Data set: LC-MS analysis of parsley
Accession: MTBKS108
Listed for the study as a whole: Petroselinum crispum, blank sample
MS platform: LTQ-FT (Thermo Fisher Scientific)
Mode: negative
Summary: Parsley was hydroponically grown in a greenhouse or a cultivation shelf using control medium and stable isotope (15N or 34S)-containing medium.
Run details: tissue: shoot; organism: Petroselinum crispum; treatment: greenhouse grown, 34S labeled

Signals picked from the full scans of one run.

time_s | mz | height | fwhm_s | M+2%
107 | 315.729 | 6.6e2 | 11 | -
360 | 196.894 | 7.0e2 | 146 | -
381 | 341.108 | 1.8e3 | 233 | -
381 | 283.061 | 1.1e3 | 233 | -
433 | 307.855 | 1.1e3 | 153 | -
433 | 353.088 | 9.2e2 | 233 | -
458 | 223.082 | 3.1e3 | 233 | -
458 | 1265.970 | 1.6e3 | 172 | -
458 | 179.056 | 4.7e2 | 105 | -
458 | 182.075 | 4.4e2 | 140 | -
486 | 375.294 | 5.6e2 | 121 | -
495 | 269.088 | 1.9e3 | 192 | -
495 | 391.159 | 3.6e2 | 57 | -
515 | 219.051 | 1.2e3 | 233 | -
515 | 227.077 | 1.2e3 | 194 | -
515 | 265.093 | 6.8e2 | 137 | -
534 | 207.050 | 8.8e2 | 140 | -
916 | 377.085 | 9.0e3 | 72 | -
934 | 442.074 | 4.5e3 | 91 | -
952 | 586.047 | 5.2e3 | 110 | -
952 | 571.092 | 4.8e3 | 73 | -
952 | 474.923 | 3.4e3 | 73 | -
970 | 388.118 | 9.0e3 | 337 | -
970 | 729.229 | 7.4e3 | 91 | -
970 | 342.112 | 6.5e3 | 356 | -
970 | 419.962 | 1.7e3 | 224 | -
989 | 378.960 | 5.3e3 | 128 | -
989 | 706.113 | 4.2e3 | 110 | -
989 | 742.068 | 2.5e3 | 149 | -
1007 | 534.972 | 3.7e3 | 56 | -
1007 | 377.953 | 3.6e3 | 130 | -
1007 | 512.985 | 2.6e3 | 111 | -
1007 | 400.953 | 1.9e3 | 130 | -
1026 | 320.955 | 8.9e3 | 75 | -
1026 | 819.198 | 7.5e3 | 112 | -
1026 | 607.171 | 3.9e3 | 150 | -
1026 | 476.968 | 3.6e3 | 75 | -
1026 | 563.147 | 2.5e3 | 93 | -
1026 | 528.041 | 2.5e3 | 166 | -
1045 | 269.088 | 3.5e3 | 770 | -
1045 | 513.084 | 2.6e3 | 131 | -
1064 | 321.083 | 2.9e3 | 151 | -
1064 | 431.104 | 2.9e3 | 94 | -
1064 | 513.142 | 1.2e3 | 133 | -
1082 | 308.072 | 8.2e3 | 131 | -
1082 | 341.144 | 1.2e3 | 191 | -
1101 | 347.002 | 7.7e3 | 132 | -
1101 | 405.007 | 4.9e3 | 114 | -
1101 | 367.088 | 2.7e3 | 132 | -
1101 | 362.964 | 2.3e3 | 132 | -
1101 | 273.001 | 1.7e3 | 76 | -
1101 | 859.255 | 1.7e3 | 170 | -
1101 | 601.095 | 1.5e3 | 133 | -
1101 | 389.117 | 1.3e3 | 190 | -
1120 | 389.013 | 7.3e3 | 76 | -
1120 | 861.210 | 5.9e3 | 76 | -
1120 | 535.131 | 3.8e3 | 114 | -
1120 | 359.098 | 3.6e3 | 152 | -
1120 | 679.193 | 3.4e3 | 151 | -
1120 | 615.120 | 3.1e3 | 207 | -
1139 | 471.130 | 7.4e3 | 76 | -
1139 | 837.210 | 3.1e3 | 114 | -
1139 | 342.023 | 3.1e3 | 95 | -
1139 | 308.098 | 3.0e3 | 95 | -
1139 | 405.046 | 1.1e3 | 152 | -
1197 | 471.075 | 2.3e3 | 153 | -
1216 | 473.153 | 2.0e3 | 77 | -
1235 | 426.160 | 3.6e3 | 58 | -
1235 | 221.067 | 2.6e3 | 77 | -
1254 | 173.009 | 6.2e3 | 96 | -
1254 | 281.088 | 4.1e3 | 76 | -
1254 | 411.078 | 2.9e3 | 229 | -
1273 | 545.134 | 7.1e3 | 95 | -
1273 | 837.208 | 3.8e3 | 114 | -
1273 | 205.036 | 1.3e3 | 114 | -
1292 | 736.684 | 1.9e3 | 153 | -
1292 | 239.077 | 7.8e2 | 211 | -
1311 | 327.129 | 6.0e3 | 95 | -
1311 | 429.125 | 3.0e3 | 153 | -
1311 | 742.067 | 2.2e3 | 153 | -
1311 | 339.093 | 9.9e2 | 134 | -
1349 | 290.089 | 9.5e2 | 96 | -
1388 | 337.078 | 8.0e3 | 77 | -
1388 | 427.109 | 7.5e3 | 77 | -
1388 | 371.117 | 7.6e2 | 134 | -
1407 | 383.119 | 7.6e3 | 96 | -
1407 | 313.114 | 6.6e3 | 58 | -
1407 | 308.072 | 5.2e3 | 77 | -
1407 | 306.076 | 2.4e3 | 77 | -
1426 | 269.045 | 4.3e3 | 606 | -
1426 | 281.123 | 2.1e3 | 152 | -
1445 | 445.157 | 3.2e3 | 57 | -
1464 | 399.150 | 2.2e3 | 95 | -
1483 | 225.024 | 3.7e3 | 152 | -
1483 | 323.099 | 3.7e3 | 114 | -
1483 | 221.030 | 3.4e3 | 76 | -
1483 | 413.130 | 2.9e3 | 95 | -
1483 | 223.028 | 2.6e3 | 133 | -
1483 | 311.098 | 2.3e3 | 171 | -
1502 | 459.136 | 6.2e3 | 76 | -
1502 | 493.157 | 5.3e3 | 94 | -
1502 | 429.125 | 5.0e3 | 75 | -
1502 | 147.030 | 4.8e3 | 133 | -
1502 | 189.041 | 2.0e3 | 75 | -
1521 | 295.139 | 3.5e3 | 113 | -
1521 | 485.152 | 2.6e3 | 132 | -
1540 | 505.121 | 5.0e3 | 94 | -
1540 | 515.161 | 3.2e3 | 75 | -
1559 | 641.231 | 6.7e3 | 75 | -
1559 | 330.092 | 2.3e3 | 94 | -
1578 | 317.088 | 3.9e3 | 75 | -
1596 | 321.083 | 8.3e3 | 168 | -
1596 | 307.104 | 5.1e3 | 94 | -
1596 | 397.172 | 3.3e3 | 75 | -
1596 | 422.093 | 1.6e3 | 245 | -
1615 | 415.147 | 8.2e3 | 150 | -
1615 | 501.124 | 6.3e3 | 149 | -
1615 | 669.224 | 2.8e3 | 94 | -
1634 | 464.142 | 3.3e3 | 93 | -
1634 | 163.061 | 1.5e3 | 321 | -
1652 | 475.144 | 8.3e3 | 204 | -
1652 | 427.146 | 5.4e3 | 149 | -
1670 | 343.087 | 5.0e3 | 129 | -
1670 | 399.142 | 4.8e3 | 111 | -
1670 | 517.212 | 2.6e3 | 130 | -
1689 | 643.280 | 8.4e3 | 74 | -
1689 | 367.125 | 7.3e3 | 92 | -
1689 | 557.208 | 6.7e3 | 166 | -
1689 | 523.170 | 6.3e3 | 167 | -
1689 | 403.125 | 5.9e3 | 110 | -
1689 | 321.120 | 2.6e3 | 148 | -
1689 | 237.081 | 2.0e3 | 239 | -
1707 | 335.098 | 1.6e3 | 110 | -
1726 | 567.195 | 5.4e3 | 147 | -
1744 | 501.182 | 7.5e3 | 92 | -
1781 | 163.061 | 2.1e3 | 199 | -
1817 | 307.103 | 6.3e3 | 162 | -
1836 | 371.098 | 8.5e3 | 92 | -
1836 | 231.088 | 7.5e3 | 108 | -
1836 | 189.077 | 5.6e3 | 71 | -
1870 | 495.112 | 6.0e3 | 178 | -
1870 | 269.088 | 3.1e3 | 357 | -
1907 | 337.114 | 7.3e3 | 309 | -
1977 | 221.067 | 7.5e3 | 71 | -
1977 | 407.196 | 4.0e3 | 124 | -
2030 | 555.231 | 8.8e3 | 247 | -
2030 | 223.082 | 5.9e3 | 791 | -
2065 | 515.234 | 8.7e3 | 124 | -
2065 | 305.125 | 8.6e3 | 137 | -
2497 | 513.164 | 8.8e3 | 105 | -
2532 | 435.192 | 8.4e3 | 170 | -
3155 | 179.056 | 7.2e3 | 402 | -
3173 | 293.088 | 6.8e3 | 72 | -
3228 | 613.235 | 9.3e3 | 73 | -
3264 | 695.468 | 4.1e3 | 163 | -
3282 | 485.240 | 8.6e3 | 194 | -
3282 | 225.062 | 3.0e3 | 144 | -
3301 | 223.083 | 4.5e3 | 71 | -
3317 | 529.265 | 9.3e3 | 158 | -
3317 | 341.109 | 4.3e3 | 144 | -
3368 | 270.049 | 3.8e3 | 103 | -
3496 | 679.152 | 6.6e3 | 394 | -
3496 | 179.056 | 4.0e3 | 469 | -
3532 | 814.266 | 9.2e3 | 109 | -
3551 | 1148.594 | 7.3e3 | 266 | -
3551 | 635.163 | 5.7e3 | 489 | -
3587 | 161.046 | 2.2e3 | 566 | -
3606 | 579.110 | 8.1e3 | 55 | -
3606 | 251.071 | 2.5e3 | 174 | -
3624 | 1119.259 | 3.8e3 | 96 | -
3624 | 513.266 | 2.3e3 | 174 | -
3644 | 559.275 | 6.1e3 | 174 | -
3644 | 1137.250 | 5.1e3 | 77 | -
3644 | 599.251 | 4.3e3 | 100 | -
3665 | 903.313 | 7.0e3 | 119 | -
3665 | 225.062 | 3.8e3 | 286 | -
3683 | 261.153 | 2.4e3 | 116 | -
3704 | 293.088 | 2.1e3 | 396 | -
3704 | 680.152 | 1.9e3 | 119 | -
3704 | 513.277 | 1.9e3 | 117 | -
3725 | 192.060 | 1.8e3 | 396 | -
3725 | 307.081 | 1.2e3 | 265 | -
3799 | 325.184 | 6.5e3 | 302 | -
3799 | 746.356 | 4.9e3 | 93 | -
3799 | 717.131 | 2.7e3 | 186 | -
3799 | 733.101 | 2.0e3 | 149 | -
3799 | 182.075 | 2.0e3 | 775 | -
3818 | 1325.689 | 8.0e3 | 93 | -
3818 | 571.146 | 6.5e3 | 93 | -
3836 | 247.098 | 4.7e3 | 167 | -
3836 | 675.266 | 4.0e3 | 93 | -
3836 | 742.472 | 1.6e3 | 261 | -
3855 | 613.321 | 3.7e3 | 149 | -
3855 | 1381.221 | 3.2e3 | 205 | -
3855 | 801.869 | 2.2e3 | 263 | -
3873 | 451.139 | 5.4e3 | 75 | -
3873 | 297.153 | 2.5e3 | 112 | -
3873 | 255.233 | 2.1e3 | 394 | -
3873 | 697.462 | 1.7e3 | 187 | -
3892 | 618.169 | 7.6e3 | 112 | -
3892 | 299.056 | 5.5e3 | 75 | -
3892 | 579.263 | 3.9e3 | 56 | -
3911 | 1224.577 | 9.1e3 | 149 | -
3929 | 1148.597 | 6.6e3 | 262 | -
3929 | 290.088 | 1.1e3 | 168 | -
3948 | 275.168 | 3.2e3 | 302 | -
3948 | 826.542 | 3.1e3 | 93 | -
3948 | 673.263 | 1.5e3 | 93 | -
3948 | 1167.270 | 1.2e3 | 131 | -
3967 | 881.436 | 6.7e3 | 75 | -
3967 | 657.350 | 5.5e3 | 131 | -
3967 | 703.355 | 3.4e3 | 94 | -
3967 | 609.140 | 2.5e3 | 242 | -
3985 | 283.062 | 2.0e3 | 586 | -
3985 | 1365.972 | 1.7e3 | 205 | -
4004 | 630.953 | 1.4e3 | 225 | -
4023 | 383.118 | 1.8e3 | 716 | -
4042 | 1004.497 | 7.5e3 | 150 | -
4042 | 696.473 | 3.5e3 | 168 | -
4042 | 449.266 | 2.7e3 | 375 | -
4042 | 670.452 | 1.1e3 | 131 | -
4042 | 616.169 | 1.1e3 | 245 | -
4061 | 1369.475 | 5.9e3 | 75 | -
4061 | 744.491 | 3.1e3 | 168 | -
4061 | 680.946 | 1.7e3 | 226 | -
4061 | 307.083 | 1.3e3 | 225 | -
4079 | 595.289 | 7.1e3 | 132 | -
4079 | 644.960 | 5.2e3 | 319 | -
4079 | 297.119 | 6.9e2 | 113 | -
4098 | 775.551 | 2.1e3 | 338 | -
4135 | 571.283 | 1.9e3 | 113 | -
4155 | 775.540 | 1.7e3 | 132 | -
4155 | 271.174 | 1.4e3 | 188 | -
4155 | 820.503 | 1.3e3 | 170 | -
4174 | 280.983 | 7.6e3 | 95 | -
4174 | 1018.495 | 6.2e3 | 95 | -
4174 | 289.184 | 2.6e3 | 207 | -
4174 | 630.388 | 1.4e3 | 150 | -
4192 | 827.549 | 9.5e2 | 113 | -
4211 | 677.339 | 8.4e3 | 75 | -
4230 | 816.572 | 4.3e3 | 282 | -
4230 | 832.536 | 4.1e3 | 132 | -
4230 | 557.277 | 2.4e3 | 94 | -
4230 | 738.514 | 1.8e3 | 94 | -
4230 | 683.458 | 1.2e3 | 207 | -
4267 | 251.129 | 5.8e3 | 94 | -
4267 | 774.522 | 1.1e3 | 189 | -
4286 | 1100.541 | 7.6e3 | 56 | -
4286 | 630.380 | 1.1e3 | 169 | -
4286 | 341.160 | 1.0e3 | 282 | -
4286 | 342.112 | 1.0e3 | 113 | -
4305 | 571.288 | 4.1e3 | 201 | -
4305 | 1002.498 | 3.7e3 | 75 | -
4305 | 303.200 | 3.5e3 | 632 | -
4305 | 481.257 | 3.0e3 | 207 | -
4305 | 505.259 | 2.7e3 | 188 | -
4305 | 490.131 | 2.2e3 | 264 | -
4305 | 709.478 | 1.8e3 | 150 | -
4305 | 894.936 | 1.1e3 | 150 | -
4305 | 593.146 | 1.1e3 | 150 | -
4305 | 673.473 | 8.6e2 | 113 | -
4324 | 387.165 | 2.3e3 | 225 | -
4324 | 784.449 | 2.2e3 | 188 | -
4324 | 581.962 | 1.2e3 | 150 | -
4324 | 730.950 | 9.4e2 | 169 | -
4343 | 683.469 | 2.1e3 | 113 | -
4343 | 716.523 | 2.1e3 | 301 | -
4343 | 709.486 | 2.0e3 | 150 | -
4343 | 790.559 | 1.8e3 | 207 | -
4343 | 693.446 | 1.2e3 | 150 | -
4361 | 1043.515 | 3.6e3 | 94 | -
4361 | 697.479 | 2.4e3 | 338 | -
4361 | 492.126 | 2.4e3 | 244 | -
4361 | 473.109 | 1.5e3 | 432 | -
4361 | 357.246 | 1.4e3 | 357 | -
4361 | 407.266 | 1.1e3 | 207 | -
4380 | 832.577 | 4.8e3 | 132 | -
4380 | 817.575 | 3.6e3 | 282 | -
4380 | 747.503 | 1.9e3 | 113 | -
4399 | 539.300 | 6.5e3 | 164 | -
4399 | 857.525 | 3.9e3 | 317 | -
4432 | 447.251 | 8.4e3 | 125 | -
4432 | 843.438 | 2.2e3 | 144 | -
4468 | 883.438 | 5.3e3 | 125 | -
4486 | 299.056 | 1.5e3 | 897 | -
4505 | 505.256 | 3.0e3 | 184 | -
4505 | 513.140 | 2.8e3 | 132 | -
4505 | 694.961 | 1.6e3 | 336 | -
4524 | 871.432 | 9.1e3 | 113 | -
4524 | 629.382 | 4.9e3 | 669 | -
4524 | 698.476 | 2.6e3 | 426 | -
4542 | 595.287 | 5.9e3 | 219 | -
4542 | 788.512 | 4.7e3 | 150 | -
4542 | 494.125 | 4.2e3 | 94 | -
4542 | 430.974 | 3.4e3 | 1359 | -
4542 | 383.118 | 1.6e3 | 132 | -
4542 | 681.447 | 1.0e3 | 113 | -
4561 | 784.448 | 8.9e3 | 75 | -
4561 | 786.448 | 6.4e3 | 94 | -
4561 | 211.134 | 6.3e3 | 94 | -
4561 | 945.468 | 5.1e3 | 75 | -
4561 | 644.959 | 2.3e3 | 186 | -
4561 | 283.061 | 1.8e3 | 392 | -
4561 | 721.496 | 1.4e3 | 187 | -
4580 | 683.465 | 2.9e3 | 280 | -
4580 | 802.564 | 2.1e3 | 132 | -
4580 | 387.115 | 1.6e3 | 187 | -
4599 | 892.538 | 2.5e3 | 94 | -
4599 | 557.134 | 2.3e3 | 150 | -
4618 | 255.233 | 4.3e3 | 150 | -
4618 | 857.517 | 3.6e3 | 206 | -
4618 | 908.513 | 2.3e3 | 168 | -
4618 | 593.152 | 2.2e3 | 150 | -
4618 | 391.161 | 1.9e3 | 225 | -
4618 | 227.077 | 9.5e2 | 149 | -
4655 | 699.358 | 8.5e3 | 93 | -
4655 | 1004.575 | 3.6e3 | 131 | -
4674 | 649.994 | 5.4e3 | 187 | -
4674 | 757.399 | 2.6e3 | 112 | -
4674 | 775.416 | 2.3e3 | 167 | -
4674 | 473.110 | 1.5e3 | 317 | -
4692 | 317.216 | 4.5e3 | 204 | -
4692 | 381.036 | 2.5e3 | 149 | -
4692 | 698.481 | 2.3e3 | 316 | -
4692 | 930.940 | 1.8e3 | 149 | -
4692 | 1149.618 | 1.6e3 | 279 | -
4692 | 474.208 | 1.3e3 | 131 | -
4711 | 480.970 | 4.3e3 | 1717 | -
4711 | 312.172 | 1.8e3 | 261 | -
4711 | 433.173 | 1.3e3 | 223 | -
4729 | 1043.508 | 6.0e3 | 149 | -
4729 | 481.256 | 2.6e3 | 129 | -
4729 | 970.484 | 2.6e3 | 317 | -
4729 | 281.071 | 1.6e3 | 148 | -
4729 | 192.060 | 1.2e3 | 93 | -
4748 | 739.514 | 2.9e3 | 186 | -
4748 | 811.469 | 2.6e3 | 186 | -
4748 | 492.128 | 2.0e3 | 186 | -
4748 | 313.239 | 1.8e3 | 148 | -
4748 | 844.937 | 1.4e3 | 130 | -
4767 | 269.131 | 4.8e3 | 92 | -
4767 | 711.401 | 4.4e3 | 168 | -
4767 | 804.586 | 3.3e3 | 167 | -
4767 | 805.510 | 2.8e3 | 204 | -
4767 | 481.262 | 2.4e3 | 167 | -
4767 | 644.963 | 1.6e3 | 148 | -
4767 | 679.152 | 1.5e3 | 392 | -
4767 | 780.957 | 1.5e3 | 148 | -
4786 | 649.984 | 5.2e3 | 111 | -
4786 | 1381.198 | 3.7e3 | 298 | -
4786 | 1148.598 | 2.6e3 | 522 | -
4786 | 163.061 | 2.5e3 | 690 | -
4786 | 994.919 | 2.4e3 | 148 | -
4803 | 1006.617 | 5.1e3 | 373 | -
4803 | 892.534 | 5.0e3 | 484 | -
4803 | 449.268 | 4.3e3 | 223 | -
4803 | 815.475 | 2.8e3 | 204 | -
4803 | 972.489 | 2.4e3 | 148 | -
4803 | 766.536 | 2.3e3 | 578 | -
4803 | 448.256 | 1.9e3 | 92 | -
4803 | 670.456 | 1.6e3 | 223 | -
4803 | 791.567 | 1.4e3 | 242 | -
4822 | 814.528 | 3.8e3 | 485 | -
4822 | 974.496 | 3.7e3 | 111 | -
4822 | 685.484 | 1.9e3 | 260 | -
4841 | 908.502 | 3.1e3 | 354 | -
4841 | 858.535 | 2.0e3 | 223 | -
4841 | 339.234 | 1.4e3 | 335 | -
4859 | 790.560 | 3.3e3 | 335 | -
4859 | 710.479 | 1.5e3 | 167 | -
4859 | 824.742 | 1.4e3 | 372 | -
4859 | 812.469 | 1.3e3 | 149 | -
4878 | 771.377 | 3.4e3 | 149 | -
4878 | 711.404 | 3.1e3 | 242 | -
4878 | 785.438 | 2.4e3 | 94 | -
4878 | 803.550 | 1.7e3 | 279 | -
4878 | 824.289 | 1.2e3 | 392 | -
4897 | 841.533 | 5.4e3 | 429 | -
4897 | 769.382 | 2.8e3 | 150 | -
4897 | 1007.635 | 2.4e3 | 131 | -
4915 | 571.289 | 5.1e3 | 186 | -
4915 | 795.511 | 2.0e3 | 149 | -
4934 | 345.156 | 6.1e3 | 2074 | -
4934 | 481.256 | 4.5e3 | 149 | -
4934 | 824.159 | 7.9e2 | 186 | -
4953 | 507.273 | 8.9e3 | 149 | -
4953 | 483.202 | 8.0e3 | 74 | -
4953 | 742.473 | 6.1e3 | 1417 | -
4953 | 359.262 | 5.9e3 | 111 | -
4953 | 331.231 | 4.7e3 | 56 | -
4953 | 357.247 | 4.2e3 | 94 | -
4953 | 375.295 | 4.1e3 | 93 | -
4953 | 311.223 | 3.4e3 | 112 | -
4953 | 721.500 | 2.9e3 | 355 | -
4953 | 753.402 | 2.7e3 | 112 | -
4953 | 341.252 | 2.6e3 | 261 | -
4953 | 805.493 | 2.5e3 | 111 | -
4953 | 339.238 | 2.2e3 | 186 | -
4953 | 337.131 | 1.6e3 | 112 | -
4953 | 225.062 | 1.4e3 | 335 | -
